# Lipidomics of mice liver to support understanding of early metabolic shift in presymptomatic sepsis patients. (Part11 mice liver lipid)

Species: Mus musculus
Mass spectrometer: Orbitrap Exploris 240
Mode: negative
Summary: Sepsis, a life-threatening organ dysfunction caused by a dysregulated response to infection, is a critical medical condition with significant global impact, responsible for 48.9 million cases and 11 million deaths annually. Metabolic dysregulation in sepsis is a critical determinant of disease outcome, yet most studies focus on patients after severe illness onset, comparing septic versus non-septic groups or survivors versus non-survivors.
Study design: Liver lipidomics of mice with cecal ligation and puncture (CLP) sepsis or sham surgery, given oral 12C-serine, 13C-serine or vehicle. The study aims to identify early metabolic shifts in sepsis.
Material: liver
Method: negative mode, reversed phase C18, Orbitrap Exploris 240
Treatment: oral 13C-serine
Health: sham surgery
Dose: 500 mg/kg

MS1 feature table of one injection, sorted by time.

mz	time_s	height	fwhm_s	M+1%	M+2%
239.903	759	1.2e5	3	-	-
205.988	759	1.1e5	3	-	-
227.894	759	1.1e5	3	-	-
512.166	759	1.1e5	3	-	-
1060.067	759	1.1e5	4	56	-
365.884	759	1.0e5	3	-	-
305.936	759	1.0e5	3	-	-
271.921	759	9.7e4	3	-	-
218.817	759	9.3e4	11	-	-
219.892	759	8.7e4	6	-	-
1070.099	759	8.6e4	5	-	-
1053.169	760	1.3e5	12	-	-
896.154	763	8.9e4	12	-	-
1102.087	763	4.2e5	12	67	44
1100.089	763	3.6e5	12	84	-
1092.058	763	3.1e5	9	82	73
1090.060	763	2.5e5	10	100	-
1001.171	764	6.3e5	12	86	107
200.859	764	2.0e5	4	-	-
1016.197	764	1.3e5	10	-	-
1024.178	765	1.7e5	11	-	-
1084.163	766	4.7e5	12	-	-
1028.191	766	3.3e5	12	-	-
794.570	766	2.7e5	12	-	-
1031.190	766	1.7e5	11	58	-
1005.168	767	3.2e5	12	58	-
294.885	767	1.7e5	153	-	-
1086.163	767	1.3e5	13	-	-
249.978	769	5.4e5	3	-	-
235.926	769	3.2e5	3	-	-
1110.118	769	3.2e5	5	99	83
231.932	769	2.4e5	3	-	-
239.949	769	2.2e5	3	-	-
361.889	769	1.5e5	3	-	-
795.573	769	1.4e5	12	-	-
512.166	769	1.0e5	3	-	-
1125.173	769	9.5e4	5	92	-
367.906	769	9.4e4	4	-	-
753.473	769	9.1e4	10	-	-
610.541	775	2.3e5	13	52	24
